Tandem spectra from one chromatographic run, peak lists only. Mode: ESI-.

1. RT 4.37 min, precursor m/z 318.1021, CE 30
[59.014,1.00]
[201.023,0.66]
[157.034,0.29]

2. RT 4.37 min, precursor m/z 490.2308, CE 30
[446.195,1.00]
[429.187,0.26]
[490.228,0.22]

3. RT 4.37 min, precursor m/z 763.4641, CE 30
[178.070,1.00]
[176.093,0.27]
[295.149,0.10]
[177.093,0.09]
[60.993,0.06]
[178.097,0.04]

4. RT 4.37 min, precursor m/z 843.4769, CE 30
[141.015,1.00]
[258.095,0.58]
[258.084,0.39]

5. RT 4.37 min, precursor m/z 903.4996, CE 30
[201.023,1.00]
[318.101,0.90]
[318.128,0.05]

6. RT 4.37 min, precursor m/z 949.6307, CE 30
[247.161,1.00]
[364.249,0.21]

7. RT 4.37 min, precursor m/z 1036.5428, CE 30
[334.082,1.00]
[568.230,0.65]
[217.003,0.64]
[685.303,0.29]

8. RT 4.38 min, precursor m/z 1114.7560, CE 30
[529.309,1.00]
[763.501,0.57]
[646.387,0.45]
[646.410,0.45]
[644.400,0.45]
[646.354,0.40]
[763.428,0.33]
[763.466,0.33]
[178.069,0.30]
[761.489,0.22]
[295.137,0.19]
[527.324,0.18]
[176.094,0.16]
[645.425,0.15]
[528.315,0.14]
[293.174,0.10]
[528.330,0.09]
[176.089,0.05]

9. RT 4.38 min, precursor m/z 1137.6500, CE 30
[552.262,1.00]
[669.336,0.62]
[201.021,0.31]
[318.083,0.30]
[318.101,0.22]
[435.175,0.22]
[786.419,0.12]
[318.112,0.11]
[669.310,0.11]

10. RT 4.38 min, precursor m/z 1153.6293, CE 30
[685.315,1.00]
[568.253,0.95]
[685.290,0.50]
[802.395,0.50]
[216.993,0.28]
[568.231,0.14]

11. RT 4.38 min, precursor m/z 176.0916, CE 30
[59.015,1.00]

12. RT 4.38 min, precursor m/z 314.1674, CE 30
[183.151,1.00]
[284.160,1.00]
[126.090,0.50]
[130.087,0.34]

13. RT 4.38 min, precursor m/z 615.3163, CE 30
[585.309,1.00]

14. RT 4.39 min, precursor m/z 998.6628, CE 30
[178.069,1.00]
[530.301,0.81]
[295.146,0.72]
[529.314,0.56]
[412.243,0.40]
[296.146,0.23]
[647.411,0.23]
[413.233,0.22]
[647.384,0.17]
[528.325,0.15]
[179.078,0.13]
[293.169,0.11]
[529.274,0.05]
[176.096,0.04]

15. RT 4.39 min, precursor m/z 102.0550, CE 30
[41.999,1.00]

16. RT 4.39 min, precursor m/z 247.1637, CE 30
[130.087,1.00]

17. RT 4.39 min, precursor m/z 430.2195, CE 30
[400.220,1.00]
[130.088,0.48]
[288.077,0.45]
[272.095,0.17]

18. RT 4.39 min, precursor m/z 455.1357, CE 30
[279.064,1.00]
[129.021,0.68]

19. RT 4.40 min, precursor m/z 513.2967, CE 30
[513.298,1.00]
[257.158,0.11]
[469.305,0.08]
[425.222,0.06]

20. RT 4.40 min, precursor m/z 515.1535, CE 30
[471.248,1.00]
[455.138,0.66]
[129.018,0.45]
[455.117,0.21]
[279.065,0.15]
[323.106,0.12]
[261.060,0.11]
[111.010,0.09]
[323.090,0.08]
[57.033,0.05]

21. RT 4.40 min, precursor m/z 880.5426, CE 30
[178.070,1.00]
[295.148,0.64]
[176.092,0.42]
[529.315,0.30]
[412.238,0.20]
[177.084,0.09]
[293.171,0.08]
[176.080,0.06]
[294.158,0.06]
[60.994,0.05]

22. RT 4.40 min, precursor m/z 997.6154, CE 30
[529.305,1.00]
[178.070,0.41]
[176.095,0.25]
[295.142,0.20]
[295.163,0.14]
[294.170,0.11]
[412.219,0.10]
[528.330,0.08]

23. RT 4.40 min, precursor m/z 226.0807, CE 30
[130.091,1.00]
[127.051,0.19]
[107.001,0.09]
[84.082,0.04]

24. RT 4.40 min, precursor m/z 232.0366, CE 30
[74.006,1.00]
[85.044,0.92]
[41.998,0.29]

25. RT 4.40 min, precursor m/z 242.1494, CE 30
[171.111,1.00]
[100.040,0.49]
[58.030,0.30]
[169.095,0.15]

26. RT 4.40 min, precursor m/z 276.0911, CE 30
[59.014,1.00]
[159.013,0.57]
[57.978,0.44]
[115.023,0.36]
[71.992,0.12]
[61.993,0.09]
[130.088,0.08]
[117.003,0.05]
[97.026,0.05]

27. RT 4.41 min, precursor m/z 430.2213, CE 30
[400.220,1.00]
[288.074,0.77]
[217.010,0.60]
[430.222,0.32]
[169.097,0.20]
[226.039,0.19]
[368.234,0.18]
[272.093,0.15]
[230.114,0.14]
[325.181,0.06]

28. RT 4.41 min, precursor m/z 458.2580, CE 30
[428.254,1.00]
[414.233,0.51]
[384.256,0.20]
[200.140,0.15]
[145.057,0.12]
[295.208,0.09]
[186.122,0.07]
[144.079,0.06]
[257.158,0.06]

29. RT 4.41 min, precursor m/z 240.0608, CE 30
[161.961,1.00]

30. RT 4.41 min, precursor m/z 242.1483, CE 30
[171.114,1.00]
[100.040,0.89]
[58.030,0.39]
[100.031,0.25]

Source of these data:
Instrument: ABI Sciex 6600 TripleTOF
Method: HILIC, negative mode
Run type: pooled QC
This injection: material: Holobiont; sample source: holobiont; chromatography: HILIC; ACQUITY UPLC BEH Amide (100 x 2.1mm,1.7um)
Data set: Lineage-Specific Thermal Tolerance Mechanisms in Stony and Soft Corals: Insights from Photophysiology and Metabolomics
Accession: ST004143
